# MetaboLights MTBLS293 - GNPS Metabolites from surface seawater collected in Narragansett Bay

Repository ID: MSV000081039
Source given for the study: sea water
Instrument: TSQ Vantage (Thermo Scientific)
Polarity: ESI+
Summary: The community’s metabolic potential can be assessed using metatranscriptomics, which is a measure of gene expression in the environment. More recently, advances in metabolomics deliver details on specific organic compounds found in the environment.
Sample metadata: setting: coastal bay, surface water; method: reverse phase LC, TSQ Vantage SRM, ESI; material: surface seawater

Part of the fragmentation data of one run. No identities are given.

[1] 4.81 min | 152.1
[93.0,0.041]
[95.0,0.030]
[97.2,0.031]
[107.0,0.096]
[108.0,0.025]
[109.0,0.092]
[111.0,0.077]
[112.0,0.095]
[124.9,0.455]
[126.0,0.062]
[134.9,0.513]
[136.0,1.000]
[141.1,0.023]

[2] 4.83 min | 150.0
[87.9,0.029]
[105.9,0.134]
[129.4,1.000]
[132.0,0.228]
[133.0,0.106]
[138.1,0.384]
[150.0,0.075]

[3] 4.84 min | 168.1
[111.0,0.074]
[112.0,0.191]
[117.1,0.025]
[125.9,0.276]
[126.9,0.427]
[133.1,0.028]
[138.0,0.033]
[140.1,0.035]
[141.0,0.035]
[146.8,0.101]
[147.5,0.050]
[149.9,0.896]
[151.0,1.000]
[168.0,0.175]

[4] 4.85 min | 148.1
[62.0,0.063]
[102.2,0.319]
[103.0,0.227]
[103.9,0.260]
[108.0,0.160]
[113.0,0.093]
[118.8,0.235]
[121.0,0.083]
[127.2,0.640]
[129.9,1.000]
[130.9,0.166]
[136.5,0.259]
[139.2,0.080]
[148.1,0.662]

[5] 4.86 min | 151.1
[63.1,0.028]
[88.9,1.000]
[107.0,0.060]
[109.9,0.501]
[111.0,0.038]
[123.1,0.078]
[124.0,0.045]
[129.5,0.098]
[130.1,0.756]
[133.0,0.575]
[138.3,0.120]
[138.8,0.138]
[139.3,0.052]
[151.1,0.064]

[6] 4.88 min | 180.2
[98.0,0.194]
[108.8,0.168]
[120.0,0.114]
[126.0,0.157]
[134.1,0.153]
[136.0,0.111]
[137.0,0.287]
[138.2,0.561]
[139.1,0.136]
[152.1,0.821]
[162.0,1.000]
[162.9,0.554]
[168.0,0.297]
[180.3,0.350]

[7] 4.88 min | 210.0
[123.0,0.051]
[127.1,0.097]
[127.9,0.104]
[154.2,0.259]
[167.1,0.082]
[168.9,1.000]
[173.8,0.203]
[178.0,0.140]
[183.1,0.155]
[187.0,0.059]
[192.0,0.669]
[193.2,0.517]
[194.0,0.184]
[210.1,0.162]

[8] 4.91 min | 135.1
[59.0,0.240]
[62.7,0.277]
[72.9,0.160]
[74.9,0.057]
[76.9,0.214]
[88.9,0.346]
[90.8,0.120]
[93.1,0.092]
[100.9,0.116]
[106.9,1.000]
[114.5,0.086]
[117.0,0.914]
[122.7,0.059]
[123.5,0.071]

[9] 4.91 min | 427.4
[129.0,0.458]
[136.1,0.051]
[147.0,0.028]
[148.9,0.037]
[167.1,0.035]
[269.0,1.000]
[287.1,0.673]
[295.9,0.023]
[315.3,0.023]
[366.1,0.035]
[381.0,0.024]
[388.8,0.024]
[390.7,0.164]

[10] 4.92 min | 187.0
[74.1,0.041]
[88.0,0.099]
[96.9,0.127]
[114.9,0.265]
[124.8,0.158]
[130.1,0.072]
[142.0,0.056]
[143.0,0.188]
[145.9,1.000]
[154.9,0.095]
[157.0,0.094]
[163.9,0.081]
[168.9,0.263]
[169.9,0.043]

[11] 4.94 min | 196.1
[83.9,0.039]
[89.8,0.038]
[95.0,0.046]
[124.9,0.036]
[133.2,0.030]
[149.9,0.076]
[151.1,0.028]
[154.1,0.039]
[154.8,0.465]
[161.0,0.316]
[168.0,0.029]
[178.0,0.266]
[179.0,1.000]
[196.3,0.131]

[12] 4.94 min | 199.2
[72.0,0.054]
[73.9,0.046]
[81.0,0.054]
[83.0,0.081]
[97.1,0.100]
[98.0,0.073]
[107.2,0.062]
[111.2,0.084]
[112.0,0.073]
[157.0,0.051]
[157.9,0.872]
[163.2,0.066]
[181.1,0.294]
[199.2,1.000]

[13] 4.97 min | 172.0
[71.9,0.148]
[88.9,1.000]
[90.0,0.117]
[116.1,0.099]
[125.9,0.652]
[130.0,0.025]
[135.8,0.028]
[144.0,0.045]
[145.0,0.040]
[154.0,0.111]
[155.0,0.133]
[169.3,0.026]
[172.2,0.146]

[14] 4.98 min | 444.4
[263.1,1.000]
[299.5,0.022]
[303.2,0.035]
[393.8,0.022]
[399.0,0.028]
[426.2,0.221]
[427.0,0.157]
[435.9,0.035]

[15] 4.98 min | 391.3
[125.2,0.162]
[148.9,1.000]
[149.9,0.737]
[151.0,0.745]
[168.3,0.251]
[257.3,0.181]
[262.5,0.369]
[274.9,0.141]
[281.0,0.322]
[308.7,0.155]
[334.8,0.168]
[349.0,0.181]
[351.0,0.167]
[375.3,0.146]

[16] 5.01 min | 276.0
[97.2,0.085]
[145.1,0.113]
[230.2,0.070]
[231.3,0.190]
[232.0,0.138]
[234.1,0.136]
[234.9,1.000]
[240.0,0.140]
[240.8,0.046]
[248.2,0.104]
[250.4,0.091]
[257.0,0.092]
[257.9,0.103]
[258.8,0.107]

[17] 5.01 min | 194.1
[90.9,0.020]
[100.0,0.052]
[101.9,0.029]
[135.0,0.236]
[138.1,0.024]
[151.8,0.047]
[152.9,1.000]
[166.1,0.098]
[173.4,0.024]
[176.0,0.075]
[176.9,0.040]
[179.0,0.046]
[185.2,0.023]
[194.2,0.127]

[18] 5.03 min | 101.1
[54.9,0.036]
[55.9,0.042]
[56.9,0.027]
[58.9,0.303]
[60.0,1.000]
[73.0,0.129]
[73.9,0.199]
[82.9,0.599]
[84.0,0.080]
[101.0,0.072]

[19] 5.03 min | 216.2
[110.1,0.072]
[128.1,0.067]
[137.1,0.056]
[144.0,0.171]
[148.0,0.059]
[166.1,0.068]
[169.9,0.257]
[171.1,0.305]
[172.0,0.056]
[174.1,0.059]
[174.9,1.000]
[198.1,0.452]
[199.2,0.323]
[216.4,0.083]

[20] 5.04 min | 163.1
[54.9,0.051]
[73.0,0.063]
[89.0,0.095]
[91.0,0.423]
[101.0,0.057]
[107.1,0.294]
[117.0,0.048]
[120.9,1.000]
[121.9,0.347]
[139.9,0.078]
[145.2,0.275]
[145.9,0.039]
[153.6,0.049]
[163.1,0.183]

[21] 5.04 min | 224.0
[93.0,0.199]
[120.9,0.121]
[137.2,0.102]
[149.1,0.094]
[165.0,0.797]
[177.0,0.998]
[178.0,0.912]
[181.0,0.092]
[182.2,0.209]
[182.8,1.000]
[205.0,0.190]
[206.4,0.328]
[207.2,0.238]
[224.1,0.120]

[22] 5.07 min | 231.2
[71.9,1.000]
[119.0,0.032]
[127.2,0.059]
[132.2,0.472]
[145.0,0.045]
[159.0,0.057]
[175.1,0.071]
[185.1,0.316]
[189.9,0.041]
[195.0,0.087]
[199.1,0.043]
[202.9,0.063]
[213.0,0.402]
[231.1,0.041]

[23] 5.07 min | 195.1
[88.9,0.217]
[133.0,0.263]
[134.9,0.046]
[138.0,0.079]
[149.2,0.038]
[151.1,0.048]
[153.0,0.061]
[153.9,1.000]
[163.0,0.030]
[167.0,0.028]
[174.6,0.026]
[177.1,0.194]
[178.2,0.026]
[195.0,0.076]

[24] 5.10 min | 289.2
[144.8,0.230]
[159.0,0.106]
[194.8,0.146]
[210.8,0.153]
[212.1,0.146]
[229.4,0.068]
[232.9,0.084]
[235.2,0.097]
[243.2,0.212]
[244.3,0.112]
[247.9,0.620]
[252.5,0.237]
[271.0,1.000]
[272.0,0.125]

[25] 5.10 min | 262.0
[148.1,0.077]
[175.9,0.069]
[206.1,0.109]
[216.0,0.072]
[217.3,0.272]
[219.1,0.106]
[220.1,0.843]
[221.0,1.000]
[225.8,0.083]
[233.1,0.110]
[243.1,0.179]
[244.1,0.613]
[245.0,0.660]
[262.2,0.300]

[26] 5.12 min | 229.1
[101.1,0.048]
[109.0,0.051]
[111.0,0.041]
[116.0,0.151]
[129.0,0.271]
[146.9,0.534]
[151.1,0.055]
[182.9,0.038]
[187.1,0.085]
[187.8,0.144]
[193.3,0.117]
[211.1,1.000]
[212.1,0.113]
[216.9,0.044]

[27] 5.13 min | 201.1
[94.1,0.093]
[95.1,0.266]
[107.1,0.139]
[111.0,0.290]
[113.9,0.481]
[128.9,0.313]
[141.0,0.113]
[151.0,0.146]
[155.1,0.531]
[159.0,0.258]
[159.9,0.617]
[169.0,0.107]
[182.9,1.000]
[201.3,0.197]

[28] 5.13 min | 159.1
[90.8,0.151]
[96.8,0.544]
[100.0,0.091]
[101.9,0.145]
[114.0,0.494]
[115.0,0.163]
[115.9,0.173]
[116.9,0.398]
[117.9,0.827]
[131.0,0.097]
[132.1,0.084]
[140.9,1.000]
[142.2,0.118]
[159.1,0.507]

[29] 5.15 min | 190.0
[128.1,0.101]
[129.1,0.204]
[131.3,0.058]
[144.0,0.188]
[145.0,0.201]
[145.7,0.086]
[148.0,0.091]
[148.9,0.732]
[155.1,0.070]
[160.3,0.102]
[162.1,0.163]
[167.0,0.155]
[172.0,0.425]
[172.9,1.000]

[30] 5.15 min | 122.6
[74.8,0.064]
[79.0,0.135]
[80.0,0.091]
[80.8,0.457]
[88.1,0.441]
[89.0,0.093]
[90.1,0.208]
[94.1,0.137]
[95.0,0.326]
[95.9,0.094]
[101.8,1.000]
[104.0,0.999]
[105.2,0.104]
[107.0,0.064]

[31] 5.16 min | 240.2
[152.2,0.060]
[164.2,0.044]
[168.0,0.070]
[169.0,0.052]
[192.9,0.043]
[195.1,1.000]
[198.1,0.053]
[198.9,0.141]
[209.1,0.042]
[210.8,0.037]
[221.6,0.042]
[222.1,0.193]
[223.2,0.109]
[230.6,0.101]

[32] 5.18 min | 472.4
[163.0,0.119]
[274.1,0.729]
[336.6,0.819]
[383.0,0.060]
[394.6,0.408]
[418.5,0.724]
[425.8,0.575]
[426.9,1.000]
[427.5,0.367]
[432.9,0.102]
[434.5,0.183]
[435.1,0.855]
[454.8,0.308]
[457.7,0.845]

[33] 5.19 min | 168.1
[108.0,0.027]
[108.9,0.058]
[111.0,0.072]
[112.1,0.177]
[124.0,0.073]
[126.0,0.324]
[126.9,0.474]
[133.0,0.038]
[140.0,0.076]
[141.1,0.036]
[147.2,0.090]
[149.9,0.880]
[151.0,1.000]
[168.0,0.105]

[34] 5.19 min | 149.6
[86.9,0.173]
[87.9,0.075]
[104.0,0.215]
[105.2,0.162]
[106.0,0.821]
[107.0,0.061]
[110.2,0.076]
[120.9,0.255]
[121.8,0.109]
[129.0,0.153]
[131.0,1.000]
[132.0,0.341]
[137.8,0.138]
[149.9,0.576]

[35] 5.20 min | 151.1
[88.9,1.000]
[107.0,0.125]
[108.9,0.028]
[109.9,0.348]
[123.0,0.052]
[129.4,0.070]
[130.0,0.324]
[130.5,0.043]
[133.0,0.698]
[138.8,0.157]
[139.5,0.043]
[151.1,0.044]

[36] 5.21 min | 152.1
[90.0,0.070]
[96.0,0.052]
[107.0,0.042]
[107.8,0.357]
[109.1,0.103]
[110.0,0.041]
[111.1,0.256]
[112.0,0.057]
[124.0,0.127]
[125.1,0.107]
[131.5,0.112]
[134.0,0.549]
[134.9,1.000]
[152.0,0.152]

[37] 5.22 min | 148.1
[86.0,0.199]
[102.1,0.327]
[103.8,0.407]
[105.0,0.251]
[106.9,0.161]
[120.0,0.206]
[126.7,0.325]
[127.6,0.224]
[129.9,1.000]
[131.0,0.230]
[136.4,0.122]
[139.0,0.216]
[148.0,0.486]
[148.5,0.185]

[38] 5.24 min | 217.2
[73.1,0.292]
[111.0,0.127]
[127.0,0.344]
[145.1,0.255]
[155.0,0.229]
[171.0,0.265]
[171.9,0.116]
[173.2,0.510]
[174.9,0.302]
[176.0,0.794]
[189.1,0.169]
[199.0,1.000]
[199.7,0.181]
[217.3,0.180]

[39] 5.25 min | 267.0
[140.0,0.075]
[169.2,0.194]
[198.4,0.094]
[201.1,0.089]
[206.1,0.090]
[207.2,0.100]
[211.0,0.135]
[213.4,0.171]
[220.9,1.000]
[223.3,0.074]
[225.9,0.424]
[238.1,0.175]
[249.2,0.455]
[250.8,0.204]

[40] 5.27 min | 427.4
[128.9,0.211]
[141.0,0.060]
[147.0,0.043]
[164.9,0.025]
[251.0,0.043]
[269.0,1.000]
[269.6,0.045]
[287.0,0.282]
[315.1,0.045]
[345.1,0.056]
[381.1,0.051]
[385.9,0.047]
[389.1,0.038]
[391.1,0.047]

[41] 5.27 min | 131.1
[60.0,0.060]
[74.9,0.062]
[84.9,1.000]
[86.0,0.062]
[87.0,0.273]
[88.0,0.057]
[89.5,0.071]
[90.0,0.877]
[101.0,0.092]
[109.9,0.177]
[110.5,0.064]
[113.0,0.667]
[113.9,0.875]
[131.2,0.568]

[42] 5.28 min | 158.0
[102.0,0.149]
[106.9,0.327]
[116.9,1.000]
[137.5,0.042]
[139.9,0.047]
[141.1,0.021]
[158.0,0.379]

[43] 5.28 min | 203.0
[83.0,0.143]
[95.2,0.241]
[116.0,0.173]
[126.2,0.143]
[132.1,0.104]
[144.0,0.152]
[155.0,0.217]
[157.0,0.681]
[158.2,0.246]
[161.0,0.260]
[161.8,0.392]
[184.9,1.000]
[186.0,0.226]
[193.6,0.118]

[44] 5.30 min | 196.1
[83.8,0.079]
[94.9,0.094]
[137.1,0.081]
[149.8,0.355]
[152.0,0.123]
[153.9,0.212]
[154.9,1.000]
[161.0,0.376]
[164.1,0.080]
[167.9,0.126]
[178.1,0.478]
[179.0,0.898]
[184.0,0.098]
[196.2,0.295]

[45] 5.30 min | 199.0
[68.9,0.311]
[81.0,0.302]
[82.9,0.657]
[92.9,0.267]
[95.0,0.365]
[97.0,0.664]
[100.0,0.177]
[107.0,0.472]
[111.0,0.192]
[114.0,0.187]
[121.0,0.368]
[158.0,0.571]
[181.2,0.300]
[199.1,1.000]

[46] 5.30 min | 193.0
[117.1,0.058]
[119.0,0.107]
[147.1,0.029]
[151.1,0.026]
[151.9,1.000]
[174.1,0.041]
[175.1,0.146]
[176.1,0.028]

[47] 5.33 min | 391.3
[134.1,0.086]
[144.9,0.093]
[149.0,1.000]
[150.0,0.487]
[150.9,0.367]
[167.2,0.114]
[168.1,0.263]
[168.9,0.170]
[280.0,0.094]
[281.0,0.624]
[289.1,0.195]
[289.7,0.251]
[339.3,0.084]
[375.2,0.164]

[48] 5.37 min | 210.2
[83.9,0.062]
[127.0,0.087]
[140.2,0.076]
[149.1,0.053]
[154.0,0.299]
[164.9,0.747]
[168.9,1.000]
[186.8,0.067]
[188.3,0.050]
[189.6,0.054]
[192.2,0.432]
[193.1,0.779]
[194.1,0.095]
[210.0,0.168]

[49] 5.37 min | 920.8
[344.3,0.542]
[506.0,0.192]
[515.3,0.180]
[587.4,0.574]
[668.2,1.000]
[668.7,0.297]
[749.1,0.704]
[749.8,0.500]
[758.1,0.163]
[830.2,0.670]
[830.9,0.161]
[839.3,0.309]
[839.8,0.227]
[911.4,0.503]

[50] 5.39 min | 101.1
[54.7,0.030]
[58.1,0.033]
[58.8,0.210]
[59.9,1.000]
[72.0,0.033]
[73.0,0.114]
[74.0,0.146]
[83.0,0.606]
[84.1,0.060]

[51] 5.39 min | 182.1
[98.1,0.021]
[124.0,0.038]
[136.2,0.032]
[139.2,0.072]
[140.0,0.069]
[140.9,0.507]
[152.1,0.023]
[161.3,0.032]
[164.1,0.341]
[165.1,1.000]

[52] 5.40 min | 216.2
[75.1,0.073]
[86.8,0.063]
[132.1,0.098]
[151.1,0.078]
[157.1,0.071]
[170.0,0.412]
[171.1,0.285]
[172.0,0.110]
[174.9,1.000]
[177.5,0.125]
[198.1,0.667]
[199.3,0.289]
[207.7,0.135]
[216.0,0.281]

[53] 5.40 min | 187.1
[87.9,0.156]
[95.0,0.058]
[96.9,0.145]
[114.9,0.269]
[124.8,0.307]
[129.9,0.076]
[141.0,0.057]
[142.9,0.444]
[145.8,1.000]
[151.2,0.059]
[163.9,0.084]
[169.0,0.284]
[169.8,0.064]
[187.1,0.121]

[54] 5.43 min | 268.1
[147.0,0.156]
[196.2,0.100]
[197.2,0.113]
[209.8,0.102]
[212.0,0.245]
[223.1,1.000]
[226.1,0.132]
[227.0,0.126]
[229.9,0.132]
[232.1,0.194]
[249.9,0.445]
[250.5,0.103]
[251.1,0.118]
[252.0,0.175]

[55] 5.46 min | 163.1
[72.9,0.111]
[91.0,0.367]
[101.0,0.095]
[106.9,0.174]
[117.0,0.052]
[120.0,0.072]
[120.9,1.000]
[121.9,0.419]
[135.2,0.061]
[139.0,0.064]
[145.0,0.161]
[146.0,0.038]
[151.4,0.039]
[163.0,0.156]

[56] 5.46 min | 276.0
[170.0,0.109]
[171.0,0.163]
[173.0,0.120]
[175.0,0.236]
[205.0,0.108]
[213.1,0.121]
[215.0,0.198]
[223.0,0.120]
[234.9,1.000]
[240.1,0.175]
[252.8,0.183]
[257.2,0.162]
[258.0,0.588]
[259.2,0.878]

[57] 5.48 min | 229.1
[96.8,0.023]
[101.1,0.040]
[116.2,0.020]
[128.9,0.218]
[141.2,0.040]
[147.0,0.351]
[179.3,0.041]
[183.2,0.038]
[187.0,0.075]
[187.9,0.168]
[193.2,0.187]
[211.0,1.000]
[212.2,0.021]
[229.2,0.045]

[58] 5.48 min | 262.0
[185.3,0.138]
[188.1,0.094]
[205.4,0.097]
[212.9,0.111]
[216.1,0.108]
[218.3,0.101]
[219.1,0.302]
[219.9,0.363]
[221.1,1.000]
[226.2,0.115]
[243.1,0.149]
[244.2,0.146]
[245.1,0.435]
[262.4,0.265]

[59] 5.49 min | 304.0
[191.1,0.045]
[215.0,1.000]
[216.0,0.160]
[242.8,0.047]
[246.2,0.104]
[251.2,0.053]
[257.0,0.047]
[258.0,0.102]
[262.1,0.137]
[262.9,0.507]
[268.2,0.092]
[286.0,0.103]
[286.8,0.043]
[287.5,0.100]

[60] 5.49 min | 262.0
[150.1,0.087]
[216.9,1.000]
[234.6,0.124]
[244.5,0.021]
[245.1,0.113]
[246.0,0.025]
